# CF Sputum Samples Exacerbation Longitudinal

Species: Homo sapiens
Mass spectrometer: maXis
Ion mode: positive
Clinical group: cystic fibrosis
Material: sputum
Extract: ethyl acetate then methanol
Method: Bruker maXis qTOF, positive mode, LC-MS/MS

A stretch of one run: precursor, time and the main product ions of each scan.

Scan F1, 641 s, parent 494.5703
        mass         Int.
=========================
    123.0431         0.06
    137.0597         0.05
    150.1349         0.09
    158.9668         0.06
    165.0921         0.06
    223.0936         0.06
    282.3209         0.07
    293.9208         0.08
    492.5544         0.08
    494.5706         1.00

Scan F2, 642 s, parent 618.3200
        mass         Int.
=========================
    158.9718         0.33
    226.9566         0.50
    244.9691         0.39
    247.1700         0.34
    261.1095         0.36
    267.9652         0.34
    298.9269         0.49
    521.2346         1.00
    523.2192         0.57
    575.0436         0.39

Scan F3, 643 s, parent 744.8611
        mass         Int.
=========================
    226.9571         0.50
    270.9819         0.32
    334.9488         0.33
    336.9294         0.62
    362.9319         0.54
    401.9469         0.41
    404.9193         0.69
    472.9055         1.00
    540.9049         0.50
    608.8757         0.40

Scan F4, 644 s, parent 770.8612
        mass         Int.
=========================
    158.9665         0.10
    183.0916         0.29
    184.0755         0.13
    226.9538         1.00
    294.9425         0.25
    295.9442         0.09
    362.9324         0.60
    430.9214         0.28
    649.2739         0.10
    767.6204         0.13

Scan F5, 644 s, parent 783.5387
        mass         Int.
=========================
    158.9695         0.48
    184.0746         0.65
    226.9521         1.00
    249.1640         0.29
    265.9654         0.28
    311.9320         0.28
    378.9259         0.46
    447.2822         0.30
    647.5637         0.80
    648.5680         0.94

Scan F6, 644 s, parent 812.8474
        mass         Int.
=========================
    150.1301         1.00
    208.0043         0.36
    226.9541         0.79
    265.9719         0.36
    404.9249         0.46
    430.9162         0.53
    469.9219         0.58
    474.9319         0.49
    537.9189         0.86
    540.9000         0.73

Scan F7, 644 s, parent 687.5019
        mass         Int.
=========================
    150.1311         0.44
    226.9550         0.81
    270.9824         0.43
    295.1573         0.36
    301.1400         0.35
    385.2802         0.44
    501.4868         0.38
    600.5328         0.34
    685.4449         1.00
    687.4988         0.59

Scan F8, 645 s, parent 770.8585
        mass         Int.
=========================
    150.1284         0.15
    158.9668         0.34
    183.0898         0.43
    184.0801         0.34
    226.9553         1.00
    227.9592         0.14
    294.9399         0.30
    362.9314         0.96
    363.9402         0.16
    430.9187         0.49

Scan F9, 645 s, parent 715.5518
        mass         Int.
=========================
    158.9649         0.42
    183.0920         0.19
    226.9552         0.30
    242.9273         0.25
    265.9640         0.17
    532.3104         0.18
    647.5648         1.00
    647.6561         0.17
    648.5635         0.59
    649.5701         0.18

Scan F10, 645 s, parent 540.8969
        mass         Int.
=========================
    135.0024         0.24
    200.9537         1.00
    226.9506         0.39
    254.2919         0.13
    268.9385         0.24
    270.9823         0.37
    336.9314         0.43
    362.9295         0.12
    406.9579         0.12
    538.6064         0.12

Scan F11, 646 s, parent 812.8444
        mass         Int.
=========================
    150.1278         0.99
    208.0009         0.36
    226.9543         0.95
    265.9686         0.40
    336.9306         1.00
    362.9253         0.29
    401.9428         0.37
    423.0351         0.37
    472.9127         0.76
    809.5377         0.36

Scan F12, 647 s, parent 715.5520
        mass         Int.
=========================
    158.9672         0.20
    307.9577         0.21
    316.8677         0.19
    378.9292         0.26
    379.9221         0.23
    534.8434         0.23
    647.5646         1.00
    648.5684         0.59
    712.6314         0.18
    713.5156         0.18

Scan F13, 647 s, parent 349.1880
        mass         Int.
=========================
    135.0609         0.35
    164.9413         0.31
    182.0648         0.22
    256.2601         0.28
    271.0298         0.03
    346.2241         0.08
    347.1839         0.20
    349.1890         1.00

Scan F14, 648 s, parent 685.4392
        mass         Int.
=========================
    150.1280         0.50
    158.9682         0.50
    226.9564         0.55
    265.1287         0.46
    299.9187         0.46
    325.0359         0.43
    366.9061         0.45
    368.9026         0.47
    683.4660         0.46
    685.4478         1.00

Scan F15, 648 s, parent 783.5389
        mass         Int.
=========================
    184.0726         0.45
    200.9553         0.40
    226.9528         0.36
    227.9592         0.42
    270.9872         0.28
    375.9502         0.33
    415.2061         0.27
    467.8858         0.26
    647.5635         1.00
    648.5722         0.82

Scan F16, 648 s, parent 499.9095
        mass         Int.
=========================
     90.9751         0.25
    158.9662         0.81
    159.9822         0.15
    160.9755         0.14
    226.9555         1.00
    229.2652         0.15
    230.9331         0.14
    467.3135         0.19
    496.5777         0.36
    497.5860         0.71

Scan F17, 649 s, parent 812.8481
        mass         Int.
=========================
    150.1294         1.00
    184.0767         0.32
    208.0010         0.15
    226.9547         0.23
    270.9766         0.22
    336.9302         0.29
    337.2716         0.15
    362.9316         0.19
    406.9566         0.18
    747.5121         0.15

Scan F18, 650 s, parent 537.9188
        mass         Int.
=========================
    129.9893         1.00
    158.9636         0.50
    197.9766         0.47
    200.9528         0.91
    265.9620         0.56
    274.8801         0.29
    282.3276         0.26
    283.1173         0.25
    311.3020         0.27
    536.2758         0.25

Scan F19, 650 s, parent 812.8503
        mass         Int.
=========================
    150.1300         0.93
    151.1340         0.57
    226.9541         1.00
    295.9510         0.26
    430.9163         0.37
    472.9017         0.47
    474.9595         0.41
    538.9296         0.27
    608.8880         0.38
    810.6282         0.37

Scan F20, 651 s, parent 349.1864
        mass         Int.
=========================
    158.9593         0.12
    182.9440         0.22
    303.1465         0.21
    309.0203         0.12
    332.2045         0.19
    349.1884         1.00

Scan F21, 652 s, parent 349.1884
        mass         Int.
=========================
    129.9835         0.67
    184.0736         0.30
    206.1713         0.27
    215.0347         0.22
    223.0965         0.32
    227.0496         0.26
    231.0586         0.30
    278.1730         0.27
    347.2061         0.32
    349.1884         1.00

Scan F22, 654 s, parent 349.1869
        mass         Int.
=========================
    119.0060         0.24
    211.0973         0.28
    213.0112         0.20
    263.1395         0.23
    277.1648         0.29
    293.1060         0.29
    293.1775         0.20
    347.1987         0.20
    347.2617         0.25
    349.1851         1.00

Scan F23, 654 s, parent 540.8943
        mass         Int.
=========================
    129.9876         0.33
    135.0017         0.27
    158.9640         0.18
    197.9717         0.19
    200.9539         1.00
    226.9519         0.56
    255.0954         0.17
    264.2779         0.21
    270.9796         0.31
    330.9035         0.17

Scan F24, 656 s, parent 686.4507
        mass         Int.
=========================
    150.1292         0.61
    158.9679         0.47
    186.1260         0.48
    226.9532         1.00
    268.9598         0.50
    434.9185         0.65
    435.9111         0.56
    494.5732         0.86
    495.5663         0.74
    683.4296         0.56

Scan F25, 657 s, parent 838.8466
        mass         Int.
=========================
    158.9652         0.26
    226.9534         0.79
    294.9413         0.27
    362.9320         0.96
    430.9199         1.00
    473.3734         0.13
    494.5685         0.13
    495.5684         0.14
    498.9136         0.41
    566.9006         0.25

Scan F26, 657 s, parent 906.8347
        mass         Int.
=========================
    158.9636         0.19
    226.9522         0.39
    270.1132         0.14
    294.9283         0.18
    362.9288         0.47
    369.1014         0.14
    430.9172         1.00
    498.9036         0.26
    566.8834         0.31
    663.4841         0.15

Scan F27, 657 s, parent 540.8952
        mass         Int.
=========================
    129.9897         0.23
    135.0042         0.16
    158.9660         0.27
    200.9544         0.53
    226.9539         0.17
    252.2689         0.38
    264.2717         1.00
    265.2744         0.40
    282.2821         0.40
    365.8928         0.14

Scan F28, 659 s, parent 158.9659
        mass         Int.
=========================
    102.0899         0.57
    104.0518         0.88
    119.0733         0.43
    121.0840         0.50
    131.0596         0.32
    143.0797         0.22
    145.0781         1.00
    145.1272         0.09
    146.0886         0.86

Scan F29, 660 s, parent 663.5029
        mass         Int.
=========================
    130.1589         0.28
    136.1153         0.30
    200.9525         0.26
    226.9533         0.28
    255.9544         0.25
    309.2443         0.28
    323.2659         0.29
    362.2739         0.25
    404.9156         0.27
    663.5027         1.00

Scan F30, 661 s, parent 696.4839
        mass         Int.
=========================
    216.9225         0.07
    226.9526         0.12
    270.1426         0.06
    422.8837         0.06
    434.8853         0.10
    470.1616         0.07
    494.5736         0.15
    495.5786         0.08
    560.5060         1.00
    561.5096         0.61

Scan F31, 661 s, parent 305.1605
        mass         Int.
=========================
     91.0540         0.55
    103.9544         0.49
    176.9798         0.51
    183.9872         0.43
    212.2400         0.70
    213.2349         1.00
    222.1879         0.14
    262.1461         0.64
    290.1830         0.45

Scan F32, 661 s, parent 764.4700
        mass         Int.
=========================
    158.9667         0.38
    226.9537         1.00
    430.9254         0.13
    494.5681         0.22
    495.5718         0.14
    498.2830         0.17
    560.5098         0.38
    561.5098         0.18
    698.5536         0.13
    708.4935         0.14

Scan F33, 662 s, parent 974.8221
        mass         Int.
=========================
    158.9643         0.39
    226.9536         0.87
    270.9774         0.45
    294.9488         0.41
    362.9296         0.58
    430.9174         0.93
    498.9115         1.00
    566.8974         0.47
    568.9425         0.38
    702.8635         0.48

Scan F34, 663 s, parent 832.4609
        mass         Int.
=========================
    226.9543         1.00
    227.9577         0.11
    294.9405         0.09
    354.8984         0.08
    362.9325         0.13
    495.5724         0.10
    560.5094         0.30
    563.3822         0.09
    610.0316         0.11
    628.9283         0.08

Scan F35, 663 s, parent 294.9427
        mass         Int.
=========================
     90.9781         1.00
    158.9695         0.60
    159.0045         0.42
    272.0793         0.23
    293.1366         0.35
    293.1775         0.24

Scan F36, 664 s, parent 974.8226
        mass         Int.
=========================
    158.9643         0.30
    226.9541         0.95
    271.1150         0.29
    322.9618         0.28
    329.1536         0.36
    362.9313         0.60
    430.9168         1.00
    498.9075         0.85
    566.8977         0.60
    634.8810         0.44

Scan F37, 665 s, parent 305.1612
        mass         Int.
=========================
     91.0559         0.72
     92.0595         0.39
    123.0431         0.31
    135.0563         0.41
    205.0498         0.36
    212.2402         0.57
    212.2624         0.29
    217.1078         0.45
    303.1881         0.19
    305.1619         1.00

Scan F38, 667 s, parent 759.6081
        mass         Int.
=========================
    150.1298         0.15
    183.0922         1.00
    183.1594         0.18
    200.9512         0.15
    216.9226         0.15
    226.9520         0.61
    336.9408         0.17
    420.8818         0.15
    494.5757         0.24
    759.6178         0.21

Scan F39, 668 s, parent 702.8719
        mass         Int.
=========================
    158.9657         0.10
    184.0757         0.13
    226.9541         1.00
    227.9609         0.06
    294.9396         0.12
    335.0617         0.06
    339.2859         0.06
    362.9300         0.30
    430.9218         0.10
    498.9029         0.07

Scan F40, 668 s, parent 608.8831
        mass         Int.
=========================
    135.0038         0.17
    158.9680         0.23
    200.9543         1.00
    226.9530         0.35
    263.1653         0.16
    265.9638         0.24
    282.3180         0.40
    283.3194         0.22
    336.9315         0.44
    520.5986         0.26

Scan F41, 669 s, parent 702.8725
        mass         Int.
=========================
    158.9672         0.14
    168.9449         0.05
    184.0747         0.10
    226.9543         1.00
    227.9524         0.05
    294.9454         0.15
    362.9303         0.32
    363.9343         0.05
    430.9205         0.07
    502.3384         0.04

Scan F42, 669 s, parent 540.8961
        mass         Int.
=========================
    129.9915         0.28
    135.0027         0.60
    158.9643         0.37
    200.9549         1.00
    201.9535         0.42
    226.9562         0.35
    227.9532         0.30
    265.9635         0.40
    298.9355         0.27
    500.3331         0.24

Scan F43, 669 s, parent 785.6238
        mass         Int.
=========================
    122.1001         0.30
    183.0917         1.00
    184.0979         0.33
    226.9530         0.52
    270.9833         0.18
    276.9330         0.18
    311.2704         0.17
    577.3415         0.20
    782.9868         0.17
    785.6156         0.50

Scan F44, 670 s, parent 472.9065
        mass         Int.
=========================
     90.9762         0.23
    129.9888         0.47
    135.0032         1.00
    200.9536         0.63
    226.9460         0.25
    320.0499         0.22
    320.8943         0.23
    430.3114         0.24
    471.2670         0.27
    471.3368         0.31

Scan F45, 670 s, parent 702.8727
        mass         Int.
=========================
    131.0687         0.07
    158.9690         0.19
    184.0748         0.16
    226.9556         1.00
    227.9523         0.11
    294.9402         0.20
    362.9290         0.40
    363.9311         0.09
    430.9188         0.15
    451.1756         0.08

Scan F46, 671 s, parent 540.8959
        mass         Int.
=========================
    129.9885         0.26
    135.0055         0.44
    190.1058         0.19
    200.9555         1.00
    226.9556         0.31
    265.9641         0.25
    270.9760         0.26
    299.3090         0.20
    336.9332         0.17
    538.5955         0.22

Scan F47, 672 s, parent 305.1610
        mass         Int.
=========================
     91.0540         1.00
    129.9841         0.41
    212.2363         0.29
    242.1489         0.35
    276.1519         0.49
    303.0841         0.34

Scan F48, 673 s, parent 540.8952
        mass         Int.
=========================
    132.9965         0.15
    135.0023         0.19
    200.9537         1.00
    230.9256         0.27
    270.9839         0.23
    308.9119         0.15
    494.5627         0.16
    496.3568         0.14
    521.3019         0.15
    538.4084         0.20

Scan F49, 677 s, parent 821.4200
        mass         Int.
=========================
    132.9873         0.19
    156.1365         0.21
    183.0870         0.20
    200.9525         0.32
    226.9747         0.20
    437.1877         0.20
    641.8761         0.19
    685.4438         1.00
    686.4467         0.89
    788.8339         0.18

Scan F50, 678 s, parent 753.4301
        mass         Int.
=========================
    163.1493         0.19
    200.9525         0.22
    226.9531         0.42
    270.9855         0.16
    424.2927         0.16
    685.4407         1.00
    686.4430         0.52
    709.3867         0.20
    710.3909         0.30
    726.4741         0.17

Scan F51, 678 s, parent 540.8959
        mass         Int.
=========================
    129.9908         0.28
    135.0057         0.44
    150.1325         0.58
    158.9668         0.40
    197.9739         0.42
    200.9550         1.00
    203.0060         0.26
    226.9529         0.27
    283.2758         0.25
    539.3773         0.35

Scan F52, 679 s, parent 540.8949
        mass         Int.
=========================
    129.9880         0.45
    132.9919         0.31
    136.0111         0.33
    200.9526         1.00
    223.1025         0.29
    226.9512         0.41
    243.9422         0.27
    282.3130         0.25
    497.2840         0.29
    538.5984         0.36

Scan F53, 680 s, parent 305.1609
        mass         Int.
=========================
     91.0582         0.36
    128.1415         0.26
    185.1498         0.30
    210.1337         0.33
    212.2412         0.70
    275.1672         0.34
    291.1874         0.16
    294.0062         0.26
    303.1707         0.26
    305.1592         1.00

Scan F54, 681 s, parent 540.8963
        mass         Int.
=========================
    129.9885         0.44
    135.0038         0.56
    158.9665         0.16
    198.9853         0.17
    200.9558         1.00
    226.9533         0.74
    239.0926         0.15
    255.2926         0.16
    284.3174         0.15
    523.5383         0.25

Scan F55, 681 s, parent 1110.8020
        mass         Int.
=========================
    226.9550         1.00
    281.0850         0.25
    566.8878         0.27
    634.8802         0.31
    702.8681         0.39
    702.8768         0.48
    757.0319         0.27
    962.7339         0.30
    965.8858         0.28
   1029.2705         0.28

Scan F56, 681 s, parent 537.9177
        mass         Int.
=========================
    129.9892         0.37
    158.9653         0.30
    200.9565         1.00
    201.9599         0.25
    226.9526         0.36
    256.2674         0.32
    266.2909         0.38
    422.8550         0.29
    448.8578         0.28
    522.5389         0.29

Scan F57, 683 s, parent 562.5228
        mass         Int.
=========================
    135.0066         0.09
    218.9337         0.10
    226.9536         0.13
    228.9639         0.08
    240.9735         0.10
    248.1785         0.12
    299.3159         0.09
    317.2115         0.08
    559.5248         0.16
    562.5228         1.00

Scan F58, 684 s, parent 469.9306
        mass         Int.
=========================
    116.0609         0.18
    129.9887         1.00
    150.0959         0.20
    158.9666         0.47
    197.9740         0.26
    200.9518         0.24
    211.1013         0.19
    216.9241         0.25
    288.0343         0.21
    400.2079         0.27

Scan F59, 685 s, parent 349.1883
        mass         Int.
=========================
    193.1030         0.25
    195.1105         0.22
    228.0434         0.08
    229.0723         0.27
    230.0584         0.21
    249.1389         0.20
    293.1366         0.18
    349.1895         1.00

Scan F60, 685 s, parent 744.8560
        mass         Int.
=========================
    129.9901         0.29
    130.9913         0.28
    184.0782         0.27
    200.9560         0.43
    226.9523         0.71
    265.9665         0.68
    333.9547         0.27
    336.9277         1.00
    362.9233         0.32
    602.8517         0.30

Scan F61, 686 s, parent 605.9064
        mass         Int.
=========================
    158.9653         0.23
    162.9435         0.14
    200.9544         1.00
    226.9538         0.32
    265.9607         0.49
    282.3183         0.25
    332.9994         0.12
    336.9330         0.12
    349.2636         0.14
    603.4578         0.18

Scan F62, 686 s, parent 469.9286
        mass         Int.
=========================
     90.9762         0.51
    129.9896         0.97
    137.0597         0.51
    140.9594         0.55
    158.9614         0.92
    265.9637         0.57
    405.2121         0.69
    413.2560         0.57
    467.3135         1.00
    467.5392         0.52

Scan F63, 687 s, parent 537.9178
        mass         Int.
=========================
    129.9889         0.42
    158.9657         0.43
    197.9771         0.42
    200.9542         1.00
    226.9527         0.49
    265.9649         0.63
    282.3246         0.52
    284.3004         0.64
    520.5842         0.29
    522.5159         0.32

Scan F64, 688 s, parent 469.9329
        mass         Int.
=========================
    129.9895         1.00
    130.9935         0.21
    132.9942         0.34
    140.1478         0.32
    158.9642         0.20
    197.9787         0.21
    265.9686         0.20
    270.9795         0.20
    403.1515         0.25
    407.2417         0.24

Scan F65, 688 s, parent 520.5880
        mass         Int.
=========================
    200.9525         0.14
    230.9316         0.13
    298.9131         0.13
    322.8735         0.15
    386.2027         0.15
    451.2897         0.13
    454.9755         0.13
    518.3962         0.14
    518.8329         0.13
    520.5825         1.00

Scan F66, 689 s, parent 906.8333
        mass         Int.
=========================
    226.9550         0.50
    294.9409         0.16
    338.9857         0.13
    362.9310         0.73
    430.9187         1.00
    431.9297         0.13
    498.9163         0.44
    566.8874         0.21
    634.8819         0.18
    635.8810         0.20

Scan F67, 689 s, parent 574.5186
        mass         Int.
=========================
    129.9887         0.15
    142.9584         0.17
    151.1315         0.16
    245.0906         0.17
    303.2123         0.16
    311.9274         0.18
    371.1638         0.18
    538.8182         0.15
    540.3484         0.25
    574.5205         1.00

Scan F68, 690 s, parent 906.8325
        mass         Int.
=========================
    226.9547         1.00
    265.9622         0.13
    294.9369         0.19
    362.9311         0.50
    430.9179         0.82
    431.9232         0.18
    498.9093         0.38
    566.8983         0.26
    634.8760         0.16
    877.7872         0.14

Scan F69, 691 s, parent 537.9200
        mass         Int.
=========================
    129.9898         0.57
    158.9645         0.37
    197.9731         0.26
    200.9538         1.00
    204.9387         0.29
    232.9290         0.26
    235.0966         0.26
    265.9673         0.27
    266.2901         0.25
    400.9049         0.25

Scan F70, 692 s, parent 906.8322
        mass         Int.
=========================
    226.9547         0.80
    294.9431         0.14
    362.9334         0.31
    430.9194         1.00
    498.9086         0.25
    566.8952         0.23
    631.1213         0.17
    634.8788         0.18
    735.7945         0.13
    757.7494         0.13

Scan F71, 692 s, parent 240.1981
        mass         Int.
=========================
    163.1468         0.33
    182.1561         0.11
    203.0172         0.48
    208.1191         1.00
    226.1150         0.15

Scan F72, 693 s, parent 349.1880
        mass         Int.
=========================
    136.1107         0.24
    151.1364         0.23
    216.0486         0.12
    302.1321         0.14
    306.1791         0.08
    345.7392         0.08
    345.7910         0.09
    349.1881         1.00

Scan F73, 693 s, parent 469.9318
        mass         Int.
=========================
    116.0566         0.27
    129.9897         1.00
    134.9962         0.27
    197.9802         0.25
    198.2308         0.23
    198.9853         0.56
    200.9552         0.40
    226.9567         0.26
    265.9590         0.22
    432.4236         0.26

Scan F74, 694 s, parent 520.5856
        mass         Int.
=========================
    133.0286         0.08
    275.1045         0.08
    319.1498         0.08
    351.9878         0.08
    369.2123         0.09
    385.2021         0.08
    456.2499         0.09
    517.3788         0.08
    518.5671         0.11
    520.5898         1.00

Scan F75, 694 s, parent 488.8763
        mass         Int.
=========================
    107.9675         0.55
    140.9618         0.48
    147.0781         0.46
    201.0512         0.48
    216.9241         0.88
    226.9501         0.64
    240.9271         1.00
    259.1035         0.45
    285.0999         0.56
    487.3717         0.82

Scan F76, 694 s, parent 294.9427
        mass         Int.
=========================
     90.9800         0.32
    155.0666         0.46
    158.9657         1.00
    185.1417         0.57
    208.0990         0.42
    279.1630         0.28

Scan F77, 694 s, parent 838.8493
        mass         Int.
=========================
    158.9665         0.18
    226.9538         1.00
    270.9839         0.11
    294.9435         0.21
    362.9324         0.82
    430.9190         0.83
    431.9258         0.32
    432.9190         0.17
    498.9130         0.26
    566.8869         0.18

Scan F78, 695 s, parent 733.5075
        mass         Int.
=========================
    158.9645         0.26
    192.0783         0.16
    226.9506         0.29
    265.9709         0.26
    339.2862         0.24
    391.9085         0.16
    423.8993         0.16
    464.5255         0.18
    665.5178         1.00
    666.5154         0.36

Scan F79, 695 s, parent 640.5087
        mass         Int.
=========================
    129.9887         0.54
    200.9567         0.96
    232.0823         0.60
    283.2968         0.83
    327.2355         0.66
    336.9318         1.00
    348.2341         0.63
    503.3515         0.68
    556.8306         0.59
    640.5092         0.94

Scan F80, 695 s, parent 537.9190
        mass         Int.
=========================
    129.9880         0.94
    158.9688         1.00
    189.0891         0.38
    197.9775         0.40
    200.9547         0.77
    226.9524         0.56
    255.2926         0.42
    265.9666         0.51
    284.3022         0.47
    302.2151         0.34

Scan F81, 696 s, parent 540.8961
        mass         Int.
=========================
    109.1079         0.30
    129.9886         0.63
    135.0051         0.54
    200.9557         1.00
    201.9496         0.27
    254.2982         0.29
    265.9591         0.29
    282.3209         0.32
    302.1909         0.26
    501.2684         0.28

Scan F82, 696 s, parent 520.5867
        mass         Int.
=========================
    140.9570         0.12
    150.1358         0.15
    207.1011         0.12
    230.9328         0.14
    385.1044         0.15
    422.2291         0.13
    499.3810         0.13
    517.3996         0.21
    518.3840         0.13
    520.5831         1.00

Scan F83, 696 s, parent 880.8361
        mass         Int.
=========================
    135.0077         0.71
    158.9683         0.62
    226.9555         0.68
    226.9841         0.44
    265.9654         0.48
    336.9279         0.72
    362.9307         0.44
    404.9212         1.00
    430.9122         0.44
    472.9225         0.51

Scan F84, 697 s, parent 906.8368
        mass         Int.
=========================
    226.9543         0.58
    294.9375         0.23
    362.9293         1.00
    430.9202         0.83
    432.9306         0.21
    498.9062         0.57
    566.8920         0.68
    634.8878         0.31
    702.8842         0.22
    702.9250         0.22

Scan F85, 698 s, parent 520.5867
        mass         Int.
=========================
    122.1023         0.14
    158.9674         0.11
    200.9553         0.16
    226.9527         0.13
    252.9196         0.11
    270.3238         0.12
    339.1689         0.11
    350.1978         0.12
    431.8734         0.10
    520.5881         1.00

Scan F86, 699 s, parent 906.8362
        mass         Int.
=========================
    226.9543         0.41
    265.9687         0.19
    294.9420         0.29
    362.9286         0.66
    430.9213         1.00
    498.9045         0.32
    520.5797         0.21
    566.8871         0.38
    634.8726         0.17
    702.8615         0.18

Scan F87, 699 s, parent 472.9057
        mass         Int.
=========================
    129.9887         0.24
    132.9896         0.23
    135.0044         0.44
    172.1100         0.30
    200.9519         1.00
    201.9581         0.25
    226.9573         0.29
    270.9821         0.47
    470.4119         0.27
    471.3293         0.38

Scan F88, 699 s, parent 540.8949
        mass         Int.
=========================
    197.9843         0.17
    200.9544         1.00
    226.9601         0.23
    255.2957         0.17
    256.2570         0.18
    265.9745         0.19
    270.9791         0.22
    277.1483         0.16
    335.1200         0.15
    538.6039         0.22

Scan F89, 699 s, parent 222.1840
        mass         Int.
=========================
    135.1026         0.52
    208.0674         0.41
    209.1223         0.35
    210.1135         1.00

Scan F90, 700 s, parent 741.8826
        mass         Int.
=========================
    158.9659         0.24
    184.0714         0.46
    200.9562         0.42
    226.9568         1.00
    265.9646         0.44
    294.9460         0.51
    336.9307         0.63
    379.9160         0.24
    430.9185         0.23
    472.9145         0.34

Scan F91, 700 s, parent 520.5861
        mass         Int.
=========================
    158.9621         0.17
    200.9581         0.18
    226.9532         0.18
    354.8875         0.16
    382.3015         0.16
    384.1599         0.17
    406.3988         0.16
    461.2841         0.17
    518.3579         0.22
    520.5848         1.00

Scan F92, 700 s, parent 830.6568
        mass         Int.
=========================
    226.9523         1.00
    227.9562         0.29
    264.2642         0.20
    268.9598         0.20
    352.9004         0.22
    420.8951         0.22
    487.9506         0.20
    489.0032         0.21
    498.9185         0.18
    830.6491         0.47

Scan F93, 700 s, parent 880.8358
        mass         Int.
=========================
    216.1714         0.39
    217.1041         0.46
    226.9565         0.98
    430.9215         0.47
    469.9299         0.35
    537.9155         0.40
    542.9310         0.44
    605.9103         0.46
    608.8842         1.00
    673.8851         0.43

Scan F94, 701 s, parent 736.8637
        mass         Int.
=========================
    226.9544         0.94
    244.9255         0.51
    270.9986         0.62
    308.9713         0.49
    362.9181         0.80
    431.9230         0.88
    464.9010         1.00
    469.9286         0.48
    498.9102         0.50
    566.8965         0.47

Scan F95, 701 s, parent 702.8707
        mass         Int.
=========================
    132.9873         0.04
    158.9662         0.07
    184.0790         0.09
    226.9540         1.00
    294.9428         0.13
    301.2091         0.05
    311.2670         0.04
    362.9326         0.27
    363.9363         0.06
    430.9137         0.15

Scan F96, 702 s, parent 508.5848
        mass         Int.
=========================
    167.0104         0.07
    230.9329         0.09
    272.9236         0.08
    293.1809         0.08
    366.8947         0.08
    371.1634         0.12
    391.2369         0.08
    411.4939         0.08
    506.5708         0.07
    508.5877         1.00

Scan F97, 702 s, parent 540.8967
        mass         Int.
=========================
    135.0031         0.25
    158.9695         0.15
    200.9536         1.00
    239.0926         0.14
    398.8633         0.11
    482.5309         0.16
    493.5586         0.13
    497.3506         0.11
    538.6006         0.11
    539.2964         0.15

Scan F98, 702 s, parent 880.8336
        mass         Int.
=========================
    158.9643         0.50
    226.9556         1.00
    362.9397         0.34
    430.9212         0.25
    469.9285         0.29
    470.9387         0.23
    605.9156         0.37
    608.8779         0.26
    676.8801         0.31
    744.8701         0.35

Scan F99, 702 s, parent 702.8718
        mass         Int.
=========================
     90.9762         0.04
    158.9658         0.16
    184.0749         0.11
    226.9537         1.00
    294.9388         0.13
    299.0680         0.04
    362.9282         0.29
    430.9145         0.09
    432.9380         0.05
    498.9098         0.06

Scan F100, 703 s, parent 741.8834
        mass         Int.
=========================
    135.0019         0.34
    226.9569         1.00
    265.9606         0.42
    336.9310         0.62
    401.9410         0.45
    404.9202         0.57
    469.9293         0.28
    537.9131         0.63
    540.8992         0.47
    608.8854         0.33

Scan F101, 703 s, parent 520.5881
        mass         Int.
=========================
    225.0777         0.11
    226.9576         0.23
    247.9623         0.15
    265.9816         0.13
    271.0200         0.11
    315.1943         0.10
    336.9259         0.12
    385.1865         0.11
    518.3136         0.10
    520.5873         1.00

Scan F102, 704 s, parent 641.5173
        mass         Int.
=========================
    129.9887         0.57
    158.9633         0.35
    218.9160         0.35
    226.9533         0.45
    302.9283         0.38
    311.1581         0.36
    372.1704         0.35
    405.9335         0.40
    498.9274         0.37
    641.5099         1.00

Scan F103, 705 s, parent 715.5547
        mass         Int.
=========================
    158.9633         0.36
    200.9553         0.36
    226.9542         0.54
    242.9271         0.24
    294.9454         0.21
    310.9268         0.35
    434.8978         0.21
    647.5608         1.00
    648.5681         0.25
    711.6149         0.22

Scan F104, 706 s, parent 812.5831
        mass         Int.
=========================
    135.1041         0.09
    137.1109         0.09
    150.1292         1.00
    151.1356         0.17
    200.9564         0.15
    226.9569         0.19
    336.9347         0.18
    362.9298         0.09
    401.9306         0.13
    406.9516         0.16

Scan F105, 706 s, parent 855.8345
        mass         Int.
=========================
    130.0068         0.24
    153.9039         0.22
    158.9654         0.38
    174.9365         0.26
    184.0728         0.36
    226.9550         1.00
    362.9302         0.37
    379.9247         0.30
    505.1927         0.20
    583.8837         0.24

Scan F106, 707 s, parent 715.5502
        mass         Int.
=========================
    135.0008         0.14
    150.1325         0.15
    200.9580         0.20
    226.9509         0.30
    242.9407         0.17
    336.9388         0.17
    362.9339         0.22
    420.8748         0.15
    647.5680         1.00
    648.5649         0.76

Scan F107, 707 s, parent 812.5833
        mass         Int.
=========================
    150.1291         1.00
    151.1319         0.17
    200.9548         0.15
    265.9637         0.24
    294.9461         0.24
    336.9302         0.27
    362.9226         0.15
    401.9438         0.23
    404.9216         0.21
    472.8996         0.14

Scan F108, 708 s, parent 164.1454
        mass         Int.
=========================
     94.0716         0.16
    107.0731         0.15
    120.0838         0.36
    121.0911         0.16
    134.0971         1.00
    135.1045         0.98
    136.1085         0.29
    148.1183         0.16
    149.1216         0.44
    164.1430         0.60

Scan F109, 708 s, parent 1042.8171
        mass         Int.
=========================
    226.9544         0.91
    430.9211         1.00
    472.9145         0.19
    498.9116         0.30
    566.8969         0.26
    567.9167         0.21
    589.4839         0.20
    634.8802         0.27
    825.7907         0.24
    923.2985         0.21

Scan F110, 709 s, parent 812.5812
        mass         Int.
=========================
    150.1299         1.00
    151.1333         0.23
    184.0755         0.15
    226.9522         0.22
    265.9662         0.23
    268.9370         0.14
    270.9718         0.16
    336.9325         0.35
    362.9290         0.14
    430.9165         0.14

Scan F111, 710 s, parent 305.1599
        mass         Int.
=========================
     91.0578         0.40
    212.2374         0.67
    213.2461         0.36
    249.2363         0.29
    305.1614         1.00

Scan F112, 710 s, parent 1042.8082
        mass         Int.
=========================
    226.9532         1.00
    242.9247         0.45
    276.9330         0.33
    362.9314         0.41
    430.9173         0.51
    498.9096         0.33
    566.8870         0.71
    634.8908         0.44
    702.8762         0.46
    770.8513         0.42

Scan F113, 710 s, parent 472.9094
        mass         Int.
=========================
    129.9925         0.98
    131.0733         0.46
    135.0030         0.40
    136.0086         0.35
    200.9552         1.00
    208.0904         0.35
    293.1128         0.36
    377.2325         0.42
    405.1880         0.36
    471.2584         0.44

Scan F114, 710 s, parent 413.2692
        mass         Int.
=========================
    135.1049         0.53
    150.1290         1.00
    213.2698         0.05
    226.2197         0.32
    237.1027         0.22
    241.0353         0.28
    343.2348         0.43
    345.1658         0.44
    345.2361         0.45
    356.1558         0.47

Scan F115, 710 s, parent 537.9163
        mass         Int.
=========================
    129.9912         0.45
    158.9648         0.41
    197.9759         0.74
    200.9527         1.00
    226.2587         0.21
    226.9609         0.41
    230.9407         0.26
    265.9685         0.48
    310.9300         0.26
    436.8923         0.21

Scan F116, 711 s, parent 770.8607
        mass         Int.
=========================
    164.0097         0.09
    184.0754         0.09
    226.9546         1.00
    227.9532         0.16
    294.9441         0.18
    362.9315         0.84
    430.9214         0.52
    463.2267         0.08
    498.8980         0.10
    767.8344         0.08

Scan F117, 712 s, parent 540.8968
        mass         Int.
=========================
    129.9917         0.16
    135.0049         0.30
    158.9613         0.21
    200.9543         1.00
    226.9538         0.41
    265.9633         0.34
    270.9838         0.27
    336.9336         0.38
    405.1600         0.18
    501.4601         0.17

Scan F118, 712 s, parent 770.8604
        mass         Int.
=========================
    164.0158         0.09
    183.0948         0.11
    184.0813         0.14
    226.9535         1.00
    227.0017         0.08
    265.9642         0.10
    294.9426         0.19
    295.9477         0.08
    362.9319         0.74
    430.9205         0.32
